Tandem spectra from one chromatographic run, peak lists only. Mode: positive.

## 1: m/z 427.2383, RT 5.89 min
83.0501 49
167.0790 128
188.9939 110
215.1201 34
301.1278 54
311.2820 999
312.2861 144
315.1052 110
316.1148 40
427.2390 362

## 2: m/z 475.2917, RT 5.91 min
251.0307 951
252.0343 104
307.0971 999
308.0993 179
309.1004 41
311.2807 69
363.1620 575
364.1661 141
365.1665 48
472.3286 46

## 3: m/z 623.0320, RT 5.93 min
331.9427 127
393.9634 217
413.9693 146
415.9657 142
455.9831 197
475.9891 224
477.9846 411
540.0037 999
558.0146 328
623.0323 823

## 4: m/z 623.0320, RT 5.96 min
331.9429 118
393.9636 236
413.9711 124
415.9654 141
455.9834 234
475.9893 257
477.9853 444
540.0042 999
558.0139 326
623.0317 953

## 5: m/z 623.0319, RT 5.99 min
393.9634 189
413.9695 138
415.9660 124
455.9813 197
475.9892 214
477.9855 408
540.0041 999
541.0071 108
558.0151 306
623.0322 952

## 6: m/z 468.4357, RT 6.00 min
81.0316 46
102.0591 213
123.0854 47
311.2830 894
312.2832 136
328.3091 129
368.3433 999
369.3471 375
370.3512 123
468.4362 472

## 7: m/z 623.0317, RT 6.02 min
331.9419 121
393.9629 244
413.9703 136
415.9653 167
455.9817 199
475.9893 272
477.9850 442
540.0032 999
558.0151 324
623.0316 970

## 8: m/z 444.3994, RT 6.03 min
311.2830 999
312.2873 274
313.2895 31
325.2986 63
444.3990 105

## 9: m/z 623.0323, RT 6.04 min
331.9429 116
393.9622 221
413.9694 156
415.9676 158
455.9819 208
475.9905 238
477.9852 397
540.0043 999
558.0150 334
623.0321 881

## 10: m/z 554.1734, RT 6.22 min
223.0451 999
224.0454 179
225.0253 523
281.0369 169
284.9962 658
299.0504 847
300.0497 285
355.0624 846
356.0579 328
371.0957 177

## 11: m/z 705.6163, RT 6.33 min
115.0553 633
116.0592 134
184.0504 999
194.9814 349
405.3415 533
406.3269 298
423.3515 356
535.4650 287
563.5049 166
705.6164 319

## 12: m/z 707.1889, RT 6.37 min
115.0553 331
133.0712 55
184.0504 422
405.3393 198
423.3544 165
441.3576 61
535.4724 70
563.5056 63
705.6155 191
707.1888 999

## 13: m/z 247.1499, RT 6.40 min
70.0268 49
83.0239 55
98.0269 53
107.0287 51
120.0513 135
124.0574 999
148.0600 246
149.0617 46
154.0472 71
165.0868 41

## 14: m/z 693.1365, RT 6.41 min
311.2835 660
523.4710 701
524.4736 149
549.4870 197
551.5031 400
552.5012 208
675.1270 478
676.1274 293
677.1245 156
693.1382 999

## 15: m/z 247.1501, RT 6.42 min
70.0257 60
83.0250 86
98.0277 147
107.0286 162
120.0508 433
124.0575 999
125.0590 159
148.0596 383
154.0464 152
165.0903 117

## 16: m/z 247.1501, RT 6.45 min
83.0242 32
98.0255 68
107.0282 40
120.0503 146
124.0569 999
125.0611 116
148.0606 220
149.0644 69
154.0485 61
165.0877 74

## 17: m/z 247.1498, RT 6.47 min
98.0239 42
107.0288 68
120.0498 203
124.0573 999
125.0621 64
126.0513 45
148.0599 318
154.0483 123
165.0888 82
217.1139 39

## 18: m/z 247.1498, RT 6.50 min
103.0215 32
107.0289 77
120.0502 112
124.0574 999
125.0597 48
148.0599 268
154.0476 103
165.0893 37
189.0906 51

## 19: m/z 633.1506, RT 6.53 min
223.0449 41
225.0249 34
284.9951 38
285.9997 31
301.0488 27
355.0573 34
356.0645 40
357.0576 78
359.0164 27
633.1491 999

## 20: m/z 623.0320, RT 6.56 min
331.9435 132
393.9625 239
413.9699 166
415.9651 159
455.9814 194
475.9899 224
477.9850 387
540.0035 999
558.0142 334
623.0316 811

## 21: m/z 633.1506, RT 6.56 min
223.0438 51
225.0372 24
286.9932 36
299.0477 26
301.0461 31
355.0589 37
356.0600 38
357.0576 104
358.0575 28
633.1501 999

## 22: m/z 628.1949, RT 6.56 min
223.0444 484
225.0249 288
284.9958 494
299.0486 494
300.0501 167
355.0612 999
356.0599 421
357.0596 235
359.0193 250
371.0930 172

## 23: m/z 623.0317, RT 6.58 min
331.9430 127
393.9632 269
413.9707 162
415.9659 156
455.9824 216
475.9890 247
477.9850 383
540.0039 999
558.0143 347
623.0315 927

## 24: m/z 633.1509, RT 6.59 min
223.0447 49
225.0411 36
284.9938 35
285.9969 35
286.9938 37
299.0493 38
355.0600 55
356.0608 46
357.0577 114
633.1512 999

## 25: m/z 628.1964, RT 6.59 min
223.0449 413
225.0245 241
284.9951 322
299.0502 376
300.0510 147
355.0596 999
356.0602 327
357.0573 224
359.0182 187
371.0897 138

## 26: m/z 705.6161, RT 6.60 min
115.0553 999
184.0511 603
194.9821 201
291.2528 155
405.3373 394
406.3280 290
423.3488 383
424.3549 139
535.4711 239
705.6168 397

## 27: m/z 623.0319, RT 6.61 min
331.9434 119
393.9629 224
413.9700 149
415.9656 125
455.9824 185
475.9890 234
477.9851 386
540.0034 999
558.0145 354
623.0318 882

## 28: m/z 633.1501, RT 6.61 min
223.0467 77
285.9932 45
286.9919 41
299.0535 47
301.0466 55
355.0573 62
356.0616 74
357.0559 101
361.0237 45
633.1499 999

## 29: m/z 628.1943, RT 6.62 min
223.0441 346
225.0262 269
281.0360 182
284.9965 594
299.0476 270
355.0606 999
356.0635 187
357.0586 183
359.0174 224
625.0320 143

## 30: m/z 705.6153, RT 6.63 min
115.0559 999
184.0515 825
194.9812 260
405.3414 354
406.3380 170
423.3535 484
535.4689 276
537.4793 164
563.4965 203
705.6197 597

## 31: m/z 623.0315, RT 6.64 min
331.9432 115
393.9626 242
413.9703 149
415.9659 144
455.9818 212
475.9890 223
477.9846 393
540.0040 999
558.0139 319
623.0317 899

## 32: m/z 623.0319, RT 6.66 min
331.9422 119
393.9627 234
413.9697 163
415.9652 153
455.9822 201
475.9887 222
477.9849 394
540.0038 999
558.0140 326
623.0316 818

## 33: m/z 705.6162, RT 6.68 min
115.0558 999
184.0510 851
291.2549 255
405.3404 539
406.3341 370
423.3503 464
424.3557 216
441.3618 212
535.4656 264
705.6163 619

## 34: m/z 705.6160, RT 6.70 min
115.0555 999
184.0506 655
194.9814 254
397.3365 172
405.3405 562
406.3415 303
423.3517 491
535.4663 226
537.4848 218
705.6165 532

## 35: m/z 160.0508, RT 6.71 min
115.0228 153
116.0211 49
117.0262 150
130.0358 999
131.0419 120
132.0530 120
143.0444 204
160.0509 309

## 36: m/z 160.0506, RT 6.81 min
115.0236 189
117.0256 145
118.0353 54
120.0263 61
130.0363 999
131.0394 107
132.0525 273
142.0382 43
143.0461 310
160.0504 384

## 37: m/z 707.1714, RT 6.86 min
115.0558 360
184.0517 174
355.0601 82
357.0593 124
405.3398 140
406.3270 124
423.3497 198
537.4836 129
705.6161 257
707.1701 999

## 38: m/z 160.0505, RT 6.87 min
103.0211 73
115.0229 269
117.0262 251
120.0296 58
130.0374 999
131.0416 129
132.0524 323
142.0368 97
143.0446 301
160.0503 456

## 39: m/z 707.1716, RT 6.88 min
115.0556 205
184.0523 70
299.0486 75
355.0613 73
356.0600 68
357.0579 122
405.3431 119
423.3496 106
705.6171 99
707.1707 999

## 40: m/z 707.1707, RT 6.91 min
115.0554 160
223.0439 61
355.0613 74
356.0607 70
357.0569 88
361.0181 74
405.3409 89
423.3532 67
705.6161 88
707.1708 999

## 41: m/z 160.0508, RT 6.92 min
115.0226 344
117.0261 129
130.0357 999
131.0444 114
132.0524 156
142.0390 52
143.0457 563
146.0323 76
158.0354 53
160.0492 458

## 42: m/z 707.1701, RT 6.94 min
115.0555 240
184.0520 76
355.0582 102
356.0611 85
357.0595 90
405.3404 120
423.3531 112
537.4872 112
705.6169 107
707.1708 999

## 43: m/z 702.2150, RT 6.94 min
115.0564 312
223.0448 419
284.9969 365
299.0478 625
355.0605 999
356.0599 276
357.0606 239
359.0183 463
405.3380 227
429.0844 245

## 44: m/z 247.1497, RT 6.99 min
83.0246 49
107.0284 67
120.0500 103
124.0570 999
125.0597 95
148.0609 237
154.0475 90
165.0890 87

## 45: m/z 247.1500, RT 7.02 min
83.0230 34
107.0271 119
120.0507 91
124.0572 999
148.0605 229
154.0489 58
165.0895 99

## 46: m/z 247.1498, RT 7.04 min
83.0247 59
107.0287 61
120.0509 117
124.0569 999
125.0618 35
148.0603 250
149.0624 50
154.0482 66
165.0889 167
189.0911 31

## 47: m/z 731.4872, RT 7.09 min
176.9698 36
194.9817 999
195.9855 47
196.9875 43
537.4879 171
538.4864 43
686.4388 54
687.4456 170
688.4413 43
731.4865 102

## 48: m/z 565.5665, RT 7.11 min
281.2792 216
282.2656 883
283.2670 242
284.2769 76
299.2921 226
309.3126 145
310.2997 999
311.2994 222
327.3239 148
565.5651 76

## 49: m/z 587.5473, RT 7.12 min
255.2251 23
283.2505 21
455.9808 21
558.0148 127
559.0402 22
585.4260 47
587.5477 999

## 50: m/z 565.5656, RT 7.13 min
281.2816 216
282.2665 925
283.2670 215
299.2915 215
309.3133 147
310.2981 999
311.3001 270
327.3255 127
328.3257 64
565.5658 86

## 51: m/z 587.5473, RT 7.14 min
283.2517 24
475.9944 30
558.0201 103
585.4384 49
587.5471 999

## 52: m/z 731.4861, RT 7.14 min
184.0512 43
194.9819 999
195.9867 44
537.4857 157
538.4901 81
686.4481 31
687.4435 174
731.4885 120

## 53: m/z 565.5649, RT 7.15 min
281.2810 189
282.2641 999
283.2676 232
284.2766 74
299.2914 199
300.2960 49
309.3133 122
310.2981 911
311.2995 189
327.3266 261

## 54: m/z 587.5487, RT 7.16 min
184.8652 17
255.2199 21
437.1857 19
558.0154 108
559.0125 21
585.5231 22
586.0463 34
587.5482 999

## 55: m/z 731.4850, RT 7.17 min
184.0522 46
194.9822 999
537.4821 112
538.4843 61
686.4423 54
687.4390 155
688.4459 35
731.4843 88

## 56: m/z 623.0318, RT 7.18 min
331.9424 125
393.9625 247
413.9698 171
415.9657 166
455.9822 213
475.9885 246
477.9845 393
540.0040 999
558.0140 329
623.0315 916

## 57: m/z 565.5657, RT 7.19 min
281.2804 186
282.2649 846
283.2675 203
284.2795 54
299.2917 208
309.3131 152
310.2983 999
311.3004 218
327.3255 173
328.3290 66

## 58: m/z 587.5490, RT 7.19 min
162.9702 14
437.1891 29
531.2469 19
532.2451 22
558.0101 95
585.4695 35
587.5473 999

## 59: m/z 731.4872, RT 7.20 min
176.9689 58
194.9814 999
535.4635 31
537.4868 194
538.4942 54
539.4905 31
686.4432 41
687.4454 288
688.4456 36
731.4819 165

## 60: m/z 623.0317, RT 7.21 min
331.9422 116
393.9628 215
413.9702 152
415.9665 131
455.9825 173
475.9884 232
477.9848 351
540.0045 999
558.0142 264
623.0309 723

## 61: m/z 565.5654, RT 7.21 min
281.2814 176
282.2651 913
283.2685 201
299.2936 206
300.2947 56
309.3134 190
310.2986 999
311.3013 292
312.3105 61
327.3265 202

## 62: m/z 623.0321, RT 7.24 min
331.9431 140
393.9634 231
413.9698 142
415.9664 167
455.9825 212
475.9886 221
477.9861 394
540.0045 999
558.0152 365
623.0319 809

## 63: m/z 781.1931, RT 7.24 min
223.0448 131
284.9951 104
299.0482 139
300.0488 99
301.0466 99
355.0598 240
356.0607 181
357.0601 244
359.0219 115
781.1917 999

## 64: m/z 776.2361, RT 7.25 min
223.0449 330
281.0359 184
284.9957 227
299.0496 397
355.0605 999
356.0605 321
357.0608 204
359.0193 381
371.0907 264
429.0816 218

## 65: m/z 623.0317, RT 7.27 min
331.9420 122
393.9625 240
413.9706 144
415.9652 135
455.9814 226
475.9885 222
477.9849 392
540.0034 999
558.0141 334
623.0312 912

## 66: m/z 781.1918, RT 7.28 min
223.0448 129
284.9962 86
299.0494 154
300.0489 97
355.0619 168
356.0614 219
357.0596 237
359.0196 87
361.0157 111
781.1906 999

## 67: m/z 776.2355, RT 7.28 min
223.0448 321
281.0368 189
284.9947 240
299.0485 454
355.0597 999
356.0601 370
357.0564 189
359.0175 392
371.0916 288
429.0830 253

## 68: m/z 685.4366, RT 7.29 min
685.4377 999

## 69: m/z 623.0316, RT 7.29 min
331.9433 122
393.9632 240
413.9701 165
415.9642 131
455.9830 191
475.9892 230
477.9844 409
540.0040 999
558.0150 345
623.0311 941

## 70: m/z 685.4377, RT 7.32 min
311.2816 6
685.4375 999

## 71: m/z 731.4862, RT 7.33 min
194.9812 999
195.9830 50
537.4850 173
538.4886 116
539.5037 37
559.4678 46
686.4401 107
687.4434 357
688.4438 40
731.4863 159

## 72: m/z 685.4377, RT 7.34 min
311.2794 9
685.4368 999

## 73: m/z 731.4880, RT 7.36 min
194.9810 999
195.9858 54
537.4884 150
538.4860 63
686.4361 66
687.4455 210
688.4474 55
731.4844 132

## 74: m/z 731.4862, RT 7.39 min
194.9817 999
537.4866 114
538.4858 60
559.4720 35
686.4445 57
687.4435 118
731.4916 102

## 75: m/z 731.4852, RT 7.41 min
194.9814 999
537.4877 170
538.4819 58
559.4662 49
560.4773 31
686.4415 83
687.4446 264
688.4456 42
731.4874 102

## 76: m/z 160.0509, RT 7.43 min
115.0241 172
117.0265 203
130.0365 999
131.0446 76
132.0518 300
142.0390 53
143.0461 318
144.0489 64
158.0351 38
160.0487 420

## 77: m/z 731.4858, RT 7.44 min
194.9817 999
195.9827 37
537.4856 152
538.4882 53
686.4429 90
687.4412 207
688.4466 53
731.4908 65

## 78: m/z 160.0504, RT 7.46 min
115.0225 247
117.0278 167
118.0324 61
130.0363 999
131.0399 97
132.0521 159
133.0536 69
142.0388 61
143.0456 289
160.0499 309

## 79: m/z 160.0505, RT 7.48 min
103.0209 55
115.0236 205
117.0268 153
130.0359 999
131.0427 86
132.0528 320
142.0372 108
143.0465 263
158.0344 62
160.0505 301

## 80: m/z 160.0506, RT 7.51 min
115.0252 121
117.0259 159
129.0266 52
130.0364 999
131.0427 62
132.0520 194
142.0390 57
143.0453 314
158.0358 45
160.0501 390

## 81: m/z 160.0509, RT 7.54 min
103.0229 61
115.0220 238
117.0264 160
130.0360 999
131.0384 105
132.0515 343
142.0381 78
143.0453 264
144.0510 61
160.0504 382

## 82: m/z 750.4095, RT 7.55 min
198.9521 89
693.3492 38
709.3833 999
710.3844 502
711.3827 630
712.3835 292
713.3900 55

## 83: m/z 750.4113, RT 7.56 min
198.9526 90
693.3473 42
709.3822 999
710.3865 496
711.3818 446
712.3839 188
713.3930 45

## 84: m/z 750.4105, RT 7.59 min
198.9522 85
709.3827 999
710.3834 512
711.3822 573
712.3872 204
713.3856 38

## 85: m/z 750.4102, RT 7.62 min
198.9530 68
709.3823 999
710.3862 532
711.3839 656
712.3828 278
713.3831 48

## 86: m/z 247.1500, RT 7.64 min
107.0283 79
120.0496 66
124.0575 999
125.0601 55
148.0602 232
154.0458 60
165.0881 111

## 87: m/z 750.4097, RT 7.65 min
198.9546 42
693.3461 39
709.3835 999
710.3866 527
711.3838 571
712.3819 253
713.3905 33

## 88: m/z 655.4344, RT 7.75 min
244.1136 58
255.1207 73
311.2814 63
443.2844 54
445.2651 374
446.2694 111
460.2898 999
461.2937 361
462.2971 96
655.4341 974

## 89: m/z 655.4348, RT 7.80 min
244.1092 58
440.2494 51
445.2652 266
446.2636 78
460.2903 999
461.2954 346
463.2984 48
478.2959 67
537.4880 85
655.4358 835

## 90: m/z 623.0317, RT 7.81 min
331.9420 132
393.9625 268
413.9688 164
415.9656 155
455.9826 203
475.9890 260
477.9848 407
540.0036 999
558.0152 348
623.0311 878

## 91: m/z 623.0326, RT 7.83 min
331.9444 136
393.9642 238
413.9704 142
415.9669 137
455.9830 226
475.9886 264
477.9849 415
540.0041 999
558.0151 331
623.0325 914

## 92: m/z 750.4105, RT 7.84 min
709.3820 999
710.3860 496
711.3825 591
712.3860 215
713.3880 37

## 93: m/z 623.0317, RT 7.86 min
331.9429 127
393.9634 229
413.9698 141
415.9660 162
455.9822 209
475.9892 210
477.9847 406
540.0054 999
558.0155 300
623.0311 811

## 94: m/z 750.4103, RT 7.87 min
198.9543 33
693.3469 32
709.3824 999
710.3865 540
711.3826 581
712.3846 233
713.3912 36

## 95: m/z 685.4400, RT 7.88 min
184.8652 35
194.9817 31
311.2798 42
383.1277 66
519.2586 43
683.3946 34
683.4269 56
683.6356 36
685.4365 999

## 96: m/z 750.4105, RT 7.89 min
198.9532 34
709.3815 999
710.3843 501
711.3813 533
712.3855 206
713.3904 36

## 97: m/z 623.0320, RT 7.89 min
331.9423 133
393.9626 236
413.9705 138
415.9666 124
455.9815 213
475.9883 239
477.9847 382
540.0031 999
558.0145 318
623.0304 899

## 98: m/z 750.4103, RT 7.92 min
709.3828 999
710.3859 506
711.3828 567
712.3841 225
713.3869 38

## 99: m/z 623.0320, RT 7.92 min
331.9417 136
393.9647 235
413.9703 169
415.9639 149
455.9829 157
475.9894 234
477.9852 409
540.0032 999
558.0150 350
623.0319 883

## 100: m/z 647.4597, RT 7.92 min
147.0897 83
291.1004 95
347.1670 180
348.1731 30
385.2238 33
441.2861 177
442.2873 87
591.3927 37
608.4152 41
647.4587 999

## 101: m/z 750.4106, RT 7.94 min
709.3828 999
710.3851 529
711.3827 557
712.3839 230
713.3869 44

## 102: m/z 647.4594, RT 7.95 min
147.0901 75
189.1429 35
235.0345 34
291.1030 87
347.1671 206
403.2339 33
441.2854 157
442.2870 66
591.3926 50
647.4599 999

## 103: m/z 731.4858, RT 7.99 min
176.9683 54
194.9809 999
195.9845 59
537.4870 145
538.4897 81
559.4682 51
687.4367 43
729.6064 36
731.4850 171

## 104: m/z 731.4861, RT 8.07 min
137.0373 31
194.9810 999
497.2769 53
537.4836 196
538.4914 53
559.4672 32
687.4396 39
728.5989 61
729.4644 32
731.4844 191

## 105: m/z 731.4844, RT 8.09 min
194.9808 999
195.9822 42
437.1888 34
489.2499 40
497.2725 64
537.4780 166
538.4931 54
559.4675 57
729.5963 34
731.4850 129

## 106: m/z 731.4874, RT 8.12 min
95.0519 33
184.8691 34
194.9814 999
195.9854 97
497.2744 75
537.4877 111
538.4853 65
559.4680 64
560.4875 30
731.4888 143

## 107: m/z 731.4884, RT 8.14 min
137.0382 45
156.9673 35
194.9814 999
195.9847 47
196.9852 77
497.2750 56
537.4890 263
559.4697 45
728.5976 41
731.4798 141

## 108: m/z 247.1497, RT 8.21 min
83.0238 42
107.0283 118
124.0571 999
125.0604 62
148.0605 277
165.0889 118

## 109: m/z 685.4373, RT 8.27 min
685.2953 6
685.4373 999

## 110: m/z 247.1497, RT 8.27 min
83.0242 58
107.0288 67
124.0571 999
125.0618 30
148.0598 252
165.0890 131
189.0903 35

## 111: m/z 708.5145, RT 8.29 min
115.0555 135
439.1954 142
495.2620 819
496.2653 174
551.3265 999
552.3297 464
607.3917 870
608.3962 265
663.4545 597
664.4590 349

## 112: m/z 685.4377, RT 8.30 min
685.4376 999

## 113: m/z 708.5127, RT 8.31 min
439.2029 189
495.2617 999
496.2677 240
551.3267 938
552.3320 404
607.3895 922
608.3923 369
609.3962 93
663.4567 576
664.4604 285

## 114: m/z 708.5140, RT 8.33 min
439.1965 126
495.2639 811
496.2657 263
551.3270 999
552.3305 454
607.3922 820
608.3947 453
609.3966 98
663.4552 527
664.4603 251

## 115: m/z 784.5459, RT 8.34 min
105.0372 687
122.0662 999
124.0572 855
495.2644 356
551.3286 781
552.3284 191
607.3898 736
608.3948 380
663.4545 426
664.4656 338

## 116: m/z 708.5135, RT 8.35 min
115.0558 85
439.1980 129
495.2628 835
496.2659 260
551.3280 912
552.3300 384
607.3901 999
608.3967 360
663.4557 613
664.4590 347

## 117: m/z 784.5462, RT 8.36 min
105.0372 958
122.0664 999
124.0566 969
495.2645 621
551.3257 757
552.3267 198
607.3926 842
608.3972 364
663.4557 468
664.4590 251

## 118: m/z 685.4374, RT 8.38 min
685.4374 999

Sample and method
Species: Staphylococcus sp.
Instrument: impact HD
Medium: TSB
Extract: SPE HLB, 100% MeOH elution
Material: culture extract of skin isolate
Setting: human skin isolate
Project: Human Skin Microbiome Isolates
